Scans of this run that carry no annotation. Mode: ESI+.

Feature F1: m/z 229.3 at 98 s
60.1 2297, 82.1 2130, 83.1 5366, 84.1 5366, 95.2 2661, 98.2 2695, 110.2 3118, 111.2 6372, 114.1 528, 126.2 4141, 128.2 7603, 133.2 1743, 152.2 2092, 169.3 1304, 170.2 10000, 179.3 1396, 188.1 607, 229.4 2284

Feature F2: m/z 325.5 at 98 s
73.1 649, 75.1 1006, 85.1 768, 93.1 1985, 97.1 850, 110.1 614, 123.2 966, 146.8 906, 150.0 641, 173.5 1331, 194.3 1920, 209.3 1365, 236.3 1054, 236.8 629, 239.1 675, 258.0 703, 265.4 975, 279.4 1222, 284.6 1293, 290.4 948, 307.4 1290, 307.4 2349, 308.4 1195, 308.4 1990, 325.4 1057, 325.5 10000, 325.5 8984, 325.5 3376

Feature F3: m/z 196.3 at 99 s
73.0 3845, 89.1 1956, 90.2 2104, 91.0 2372, 114.1 10000, 132.1 2191, 134.2 743, 196.3 409, 196.3 1360, 196.4 1127

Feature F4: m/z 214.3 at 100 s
74.1 1310, 80.1 3984, 81.2 1445, 91.0 1909, 95.2 2598, 112.2 732, 122.2 6992, 123.2 1043, 126.2 2330, 127.1 905, 132.1 2727, 132.1 7031, 150.1 6963, 150.1 4539, 150.2 2773, 154.2 1675, 155.1 826, 168.3 9136, 173.1 1176, 173.2 10000, 173.5 1237, 191.2 691, 196.3 1635, 214.3 1438, 214.3 8838, 214.4 4243, 214.4 1173, 214.5 1975

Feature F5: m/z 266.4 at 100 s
127.2 130, 136.2 556, 138.3 241, 164.3 352, 173.5 440, 188.2 1919, 192.2 448, 199.8 106, 206.3 293, 220.3 541, 234.3 224, 248.3 222, 248.4 248, 248.4 414, 266.4 1202, 266.4 663, 266.4 447, 266.4 2888, 266.4 374, 266.4 10000, 266.5 1421

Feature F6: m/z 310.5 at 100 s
97.1 162, 123.2 142, 127.2 148, 135.2 536, 136.2 294, 140.2 147, 146.9 127, 161.3 421, 173.5 267, 192.3 383, 206.3 196, 236.3 289, 247.1 129, 278.4 723, 292.4 427, 293.4 454, 310.4 284, 310.4 211, 310.4 864, 310.5 10000, 310.5 4890, 310.5 5000, 310.5 547

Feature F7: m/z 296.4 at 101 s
85.0 145, 88.1 2583, 97.1 166, 127.2 117, 149.2 326, 151.2 314, 159.1 116, 160.2 300, 178.3 648, 187.1 108, 191.3 314, 194.3 416, 215.1 227, 218.3 398, 233.2 393, 236.4 1245, 238.3 1504, 254.4 340, 278.4 317, 296.4 417, 296.4 10000, 296.5 5020, 296.5 437

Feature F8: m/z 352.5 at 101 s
74.1 2130, 85.1 561, 88.2 3481, 98.2 1342, 112.2 2198, 118.2 1159, 132.2 1758, 160.3 2810, 173.5 1366, 173.5 2294, 174.3 10000, 320.5 1661, 335.5 2310, 352.5 1982, 352.5 7969, 352.5 4250, 352.6 1910

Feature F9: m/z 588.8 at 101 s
112.6 491, 126.2 529, 164.2 474, 169.9 528, 173.5 1205, 173.5 2483, 204.3 601, 222.3 5850, 224.3 6157, 225.3 853, 235.3 1011, 238.3 3613, 242.3 482, 253.1 508, 255.4 524, 258.0 484, 339.0 520, 347.5 2898, 356.1 523, 401.3 495, 429.6 867, 488.6 2393, 489.7 896, 520.7 5840, 521.7 2166, 552.8 3237, 553.8 1063, 588.8 10000

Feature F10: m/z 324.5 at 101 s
59.1 360, 115.2 559, 140.2 309, 146.8 191, 146.8 181, 146.9 246, 173.5 352, 244.4 280, 248.3 227, 279.4 292, 283.4 439, 289.4 377, 292.4 672, 306.5 457, 307.4 1219, 324.4 333, 324.4 500, 324.5 1592, 324.5 10000, 324.5 3030

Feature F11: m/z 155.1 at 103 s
55.1 438, 67.1 656, 73.0 10000, 73.1 466, 81.2 789, 91.0 7778, 95.1 930, 95.1 872, 95.2 477, 99.1 439, 109.1 1521, 109.2 635, 109.2 574, 114.1 9731, 114.2 1788, 125.1 1569, 127.2 435, 132.1 6489, 155.1 825, 155.2 1377, 155.2 538, 155.2 808, 155.2 441, 155.3 573, 155.3 701

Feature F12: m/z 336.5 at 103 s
83.1 433, 99.1 503, 144.2 1050, 160.3 534, 162.3 10000, 163.3 530, 173.5 899, 304.5 3518, 305.5 405, 319.4 886, 336.5 1692, 336.5 760, 336.5 5308, 336.5 8311

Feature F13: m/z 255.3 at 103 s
58.1 1027, 84.2 368, 125.2 376, 130.2 1613, 133.2 1084, 144.2 880, 146.2 803, 147.2 1046, 158.2 3381, 159.2 6045, 160.2 1101, 176.3 5996, 208.2 3674, 237.3 284, 237.3 1223, 238.3 4546, 255.3 510, 255.3 2812, 255.4 2369, 255.4 10000, 255.5 360

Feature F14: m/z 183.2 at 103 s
57.0 1375, 73.0 2036, 91.0 1251, 95.2 487, 114.1 10000, 119.1 726, 123.2 956, 132.1 5879, 142.1 1242, 155.1 655, 160.1 1920, 183.2 715, 183.3 1055

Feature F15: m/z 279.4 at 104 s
57.1 324, 87.1 188, 127.2 164, 149.2 1742, 172.1 265, 173.5 500, 191.3 221, 201.2 136, 201.2 878, 215.3 189, 216.1 435, 217.3 268, 219.3 3267, 233.3 213, 233.4 268, 243.4 298, 247.3 202, 261.3 366, 261.4 922, 262.4 307, 279.4 10000, 279.4 5718, 279.4 1483, 279.5 750

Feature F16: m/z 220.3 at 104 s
60.1 618, 83.1 1299, 84.1 1345, 85.1 130, 110.2 672, 111.2 1478, 115.1 170, 126.2 797, 128.2 2067, 136.2 598, 170.2 2988, 175.3 418, 188.3 464, 188.3 811, 220.3 1260, 220.3 576, 220.4 10000, 220.4 1838

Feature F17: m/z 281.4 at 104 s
69.1 212, 72.2 776, 81.2 241, 85.1 175, 109.2 222, 127.2 140, 136.2 1170, 173.5 405, 194.1 280, 219.3 216, 221.3 202, 245.4 3235, 263.4 458, 263.4 3079, 264.4 202, 281.4 1383, 281.4 10000, 281.5 501, 281.5 510

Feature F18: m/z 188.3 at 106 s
55.1 1464, 56.1 725, 60.1 2898, 69.1 437, 82.1 2720, 83.1 10000, 84.1 9790, 86.1 2222, 98.2 1456, 110.2 2668, 111.2 7544, 126.2 3481, 128.2 8833, 152.2 1053, 170.2 7124, 188.3 765, 188.3 803

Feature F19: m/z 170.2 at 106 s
55.1 2583, 56.0 745, 56.1 966, 60.1 2068, 69.1 649, 82.1 2522, 83.1 10000, 84.1 9121, 86.1 2000, 97.1 650, 98.2 1274, 100.2 646, 110.2 2979, 111.2 5869, 115.1 2203, 126.2 1415, 128.2 6650, 129.1 1088, 152.2 673, 170.2 1672, 170.3 1409

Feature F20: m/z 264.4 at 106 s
84.1 315, 85.1 159, 146.8 121, 154.2 127, 160.3 360, 173.1 158, 196.3 339, 200.3 280, 203.3 516, 204.3 393, 218.3 1210, 220.4 232, 228.3 520, 246.4 2883, 246.4 257, 247.4 262, 264.3 440, 264.4 10000, 264.4 6328, 264.5 1276

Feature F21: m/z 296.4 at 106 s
85.1 194, 88.1 2466, 94.2 449, 97.1 136, 111.2 474, 127.2 158, 149.2 353, 151.2 453, 160.2 319, 173.5 362, 178.3 854, 194.3 530, 195.1 260, 218.3 363, 233.2 288, 236.4 1204, 238.3 145, 238.3 1208, 251.2 556, 296.4 443, 296.4 10000, 296.5 5967, 296.5 420

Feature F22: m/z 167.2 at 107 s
57.0 1047, 79.1 750, 81.2 417, 85.0 10000, 93.2 909, 95.1 441, 103.1 2378, 107.2 925, 107.2 1000, 108.2 411, 109.2 421, 121.1 1233, 121.2 422, 126.1 533, 135.2 2151, 139.2 724, 144.1 430, 149.2 511, 149.2 903, 167.2 1066, 167.2 2639, 167.3 787, 167.3 431

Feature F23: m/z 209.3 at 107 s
59.1 4963, 82.0 503, 85.0 7783, 86.0 1085, 87.1 10000, 89.1 3027, 103.1 1661, 103.1 9536, 107.2 1145, 121.1 966, 121.2 1151, 124.1 1281, 126.1 873, 127.1 676, 144.1 1019, 146.2 504, 149.2 2693, 163.3 4121, 168.1 744, 173.5 1805, 173.5 1193, 195.3 1278, 209.3 2573, 209.3 4434, 209.3 7300, 209.4 2085, 209.4 1471, 209.4 1373

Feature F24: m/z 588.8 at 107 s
126.2 688, 146.8 925, 146.9 668, 146.9 551, 173.5 981, 210.3 716, 221.3 605, 222.3 7563, 224.3 6250, 235.3 787, 238.3 3350, 239.3 691, 279.4 759, 347.5 3633, 348.5 744, 399.5 591, 429.6 1225, 460.6 580, 488.7 2727, 489.7 545, 494.3 565, 502.7 1718, 520.7 7520, 521.7 2107, 552.8 3186, 553.8 1125, 588.8 10000, 588.9 1067

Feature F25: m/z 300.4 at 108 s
109.2 261, 126.2 262, 127.2 463, 162.3 367, 164.0 134, 173.5 398, 179.3 2294, 182.3 250, 191.1 144, 226.4 776, 240.4 649, 246.4 403, 254.1 186, 255.1 147, 264.4 516, 282.4 1986, 300.4 10000, 300.5 753, 300.5 1464, 300.5 796

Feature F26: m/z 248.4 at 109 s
83.1 165, 85.0 253, 100.1 392, 103.1 256, 111.2 220, 116.9 109, 127.2 139, 132.2 318, 156.2 325, 157.2 517, 173.5 257, 173.5 232, 174.0 113, 174.2 547, 175.2 296, 180.3 886, 188.3 243, 203.3 231, 206.3 273, 216.3 1002, 225.2 325, 230.3 463, 231.3 477, 248.4 7065, 248.4 10000

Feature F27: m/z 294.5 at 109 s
85.1 168, 88.2 244, 110.2 242, 126.2 263, 132.1 282, 158.2 254, 173.5 517, 212.2 939, 230.2 396, 234.3 294, 248.4 312, 249.4 279, 253.4 273, 262.4 331, 265.2 143, 276.4 408, 277.4 920, 294.4 327, 294.4 2852, 294.5 10000, 294.5 2010

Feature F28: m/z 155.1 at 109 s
67.1 818, 73.0 10000, 73.1 466, 81.2 428, 91.0 7568, 95.1 565, 95.1 1035, 95.2 409, 109.1 1962, 109.2 770, 109.2 541, 114.1 9033, 114.2 1770, 125.1 1447, 127.2 634, 132.1 5952, 155.1 692, 155.2 1594, 155.2 750, 155.3 766

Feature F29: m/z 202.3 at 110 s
55.1 662, 55.1 1301, 83.1 2477, 84.1 1110, 98.2 10000, 99.1 2167, 100.2 1238, 110.2 2279, 111.2 1787, 128.2 1587, 132.1 412, 140.2 8525, 142.2 2861, 202.3 1605, 202.3 2365, 202.3 1213, 202.3 1835, 202.4 1278

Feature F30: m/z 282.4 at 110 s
74.1 893, 97.1 154, 127.2 279, 149.2 733, 151.2 907, 169.2 232, 173.5 443, 178.3 1514, 191.3 516, 194.3 1310, 197.2 398, 215.3 138, 222.3 366, 224.3 1418, 236.4 2913, 240.4 735, 242.3 363, 246.4 602, 260.2 213, 282.4 10000, 282.4 1385, 282.4 4795, 282.5 910

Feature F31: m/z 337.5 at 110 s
60.1 9541, 77.0 1387, 84.1 7246, 87.1 2383, 101.2 2178, 104.2 4082, 130.2 2383, 160.3 8252, 173.5 7012, 218.3 2161, 233.2 3279, 247.4 2856, 250.0 1742, 275.4 2905, 306.5 5752, 320.5 2893, 320.5 2401, 321.4 10000, 321.5 4158

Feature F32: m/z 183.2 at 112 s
57.0 1201, 73.0 2411, 91.0 1138, 95.2 480, 114.1 10000, 119.1 710, 123.2 1036, 132.1 6069, 142.1 1443, 155.1 655, 160.1 2100

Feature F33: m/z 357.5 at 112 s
85.1 1013, 86.2 1327, 95.1 1036, 126.2 1348, 129.2 2426, 163.2 1763, 173.5 6694, 186.3 1718, 227.4 9634, 245.4 1509, 257.8 1142, 266.1 1241, 271.4 10000, 272.4 1313, 279.4 2257, 300.5 4055, 307.4 2074, 325.4 2451, 342.5 1466, 343.4 1445

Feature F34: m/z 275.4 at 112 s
69.1 406, 72.1 931, 86.2 983, 114.1 1915, 132.1 484, 139.2 10000, 140.2 962, 146.9 454, 154.2 2517, 163.2 2349, 171.1 1532, 181.3 4521, 183.3 1370, 189.1 1489, 194.1 8145, 201.3 1098, 212.1 503, 212.2 2974, 215.4 1493, 233.4 2355, 248.3 533, 257.3 2241, 257.4 961, 275.3 1945, 275.4 1882, 275.4 5728, 275.4 3596, 275.4 2856

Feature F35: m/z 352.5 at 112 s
74.1 7251, 85.1 545, 88.2 1638, 98.2 1458, 112.2 2400, 118.2 10000, 132.2 1528, 142.2 1421, 160.3 1410, 173.5 602, 174.3 2964, 320.5 1893, 335.5 923, 352.5 680, 352.5 4468, 352.5 3728, 352.6 1199

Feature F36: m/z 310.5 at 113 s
59.1 173, 127.2 96, 135.2 178, 161.3 284, 169.2 86, 173.5 118, 190.3 107, 191.0 64, 209.3 143, 236.3 244, 251.4 128, 260.4 114, 278.4 988, 292.4 107, 292.4 228, 293.4 369, 310.4 188, 310.5 10000, 310.5 2131, 310.5 337

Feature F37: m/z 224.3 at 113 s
57.0 610, 58.1 448, 73.0 1054, 79.1 811, 91.0 592, 91.1 409, 93.2 2062, 114.1 10000, 121.2 848, 132.1 5034, 142.1 3005, 155.1 566, 156.1 565, 160.1 5449, 165.2 1484, 178.1 514, 183.2 519, 224.3 416, 224.3 580, 224.4 4316, 224.4 4688

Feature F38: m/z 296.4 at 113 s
69.1 911, 81.1 815, 97.1 3792, 99.1 1006, 103.1 472, 109.1 1175, 111.2 745, 117.2 598, 127.2 3577, 129.2 528, 145.2 308, 159.1 323, 169.2 691, 173.5 526, 187.2 7339, 215.1 812, 219.3 2092, 233.2 845, 236.3 588, 247.3 909, 251.2 311, 279.4 531, 296.4 852, 296.4 2325, 296.4 4441, 296.5 686, 296.5 10000, 296.5 1412

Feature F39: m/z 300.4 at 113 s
81.2 282, 93.2 227, 123.2 157, 124.2 291, 146.8 225, 146.9 201, 146.9 150, 155.1 190, 173.5 295, 179.3 544, 191.1 159, 196.2 190, 226.4 1868, 228.4 267, 237.1 173, 240.4 374, 240.4 537, 241.8 148, 246.4 603, 254.1 155, 264.4 646, 277.2 174, 282.4 2021, 282.4 242, 300.4 10000, 300.5 972, 300.5 3367, 300.5 1754

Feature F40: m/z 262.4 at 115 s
100.1 148, 111.2 257, 126.2 436, 138.2 359, 153.2 271, 153.2 260, 167.2 283, 173.5 480, 185.3 315, 188.3 651, 202.3 295, 220.3 335, 230.3 488, 244.4 623, 262.4 1927, 262.4 10000, 262.4 4062

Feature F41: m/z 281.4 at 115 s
178.3 242, 194.3 262, 224.3 295, 236.4 507, 245.4 4507, 263.4 2477, 264.4 215, 281.4 709, 281.4 10000, 281.5 243, 281.5 258

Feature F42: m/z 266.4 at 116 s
113.1 160, 127.2 108, 136.2 568, 162.2 1190, 164.3 749, 173.5 331, 188.2 883, 206.3 833, 206.3 583, 222.4 247, 248.3 297, 248.4 414, 248.4 312, 249.4 433, 266.4 1508, 266.4 779, 266.4 2927, 266.4 10000, 266.5 1240

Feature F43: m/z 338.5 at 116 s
74.1 1541, 84.1 994, 85.1 657, 87.1 2233, 98.2 1509, 130.2 4739, 146.2 1898, 160.3 1215, 173.5 1337, 288.4 1366, 306.5 7256, 307.5 1012, 321.4 1488, 338.5 4546, 338.5 2354, 338.5 10000, 338.6 1575

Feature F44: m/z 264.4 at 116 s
69.1 226, 84.1 1043, 112.2 191, 126.2 1637, 127.2 284, 137.2 955, 139.2 183, 154.2 1428, 167.2 419, 169.2 1833, 172.2 388, 173.5 509, 179.2 307, 185.2 169, 196.3 392, 197.2 330, 203.3 362, 204.3 484, 211.3 273, 218.3 975, 228.3 445, 232.3 487, 232.3 390, 246.4 2065, 246.4 460, 264.4 10000, 264.4 7178, 264.5 3633

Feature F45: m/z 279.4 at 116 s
57.1 260, 70.1 249, 116.2 827, 136.2 1166, 146.8 137, 149.2 1385, 172.1 342, 191.3 273, 201.2 951, 216.1 465, 216.2 186, 217.3 332, 219.3 3381, 233.4 526, 243.4 600, 247.4 246, 261.3 226, 261.4 1349, 262.4 245, 279.3 160, 279.4 10000, 279.4 4683, 279.5 5005, 279.5 491

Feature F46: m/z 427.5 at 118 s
129.2 194, 212.3 216, 213.3 188, 244.3 223, 257.3 168, 269.4 4167, 270.4 404, 271.4 1649, 272.4 242, 285.4 296, 299.4 518, 300.4 289, 427.5 10000

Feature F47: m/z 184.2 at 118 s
66.1 1473, 78.1 1440, 87.1 539, 106.1 3157, 110.2 457, 114.1 756, 124.2 898, 124.2 836, 124.2 906, 125.2 411, 142.2 10000, 142.2 477, 152.3 2090, 170.2 8457, 184.2 3276, 184.3 691, 184.3 3386, 184.4 573

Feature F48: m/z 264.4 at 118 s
69.1 279, 84.1 1458, 126.2 2461, 127.2 300, 137.2 999, 145.2 504, 154.2 1748, 155.2 331, 169.2 2524, 172.2 734, 173.1 391, 179.2 627, 185.2 316, 190.3 423, 196.3 681, 197.2 352, 199.3 441, 204.3 430, 211.3 307, 214.3 514, 218.3 817, 232.3 900, 246.4 1613, 246.4 494, 247.4 511, 264.4 10000, 264.4 8594, 264.5 4871

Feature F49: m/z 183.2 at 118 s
57.0 1342, 73.0 2189, 91.0 1152, 95.2 525, 114.1 10000, 119.1 779, 123.2 1159, 124.2 1050, 132.1 5942, 142.1 1225, 155.1 700, 160.1 1858, 183.3 466

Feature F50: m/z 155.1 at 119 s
67.1 679, 73.0 7554, 81.2 524, 91.0 6030, 95.1 811, 109.1 739, 114.1 10000, 114.2 1375, 127.2 514, 132.1 1942, 155.2 440, 155.3 482

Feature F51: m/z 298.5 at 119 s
83.2 1036, 95.2 742, 97.1 311, 126.2 2751, 127.2 935, 137.2 844, 152.2 681, 168.3 2659, 173.5 1073, 178.3 1030, 181.2 496, 186.3 6299, 188.1 454, 213.3 1081, 229.2 516, 280.5 3677, 281.4 1133, 298.4 847, 298.4 1151, 298.5 5278, 298.5 10000

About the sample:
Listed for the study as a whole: Synechococcus, environmental samples
Mass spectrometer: Orbitrap ID-X
Preparation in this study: Solid-phase extraction (PPL) of marine DOM and algal extracts; LC-MS/MS on Orbitrap ID-X, positive mode, data-dependent MS2.
Run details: material: marine dissolved organic matter; extract: PPL solid-phase extraction; method: Orbitrap ID-X, positive mode, MS2
Data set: DOM Interlab-LCMS 2021 - lab13
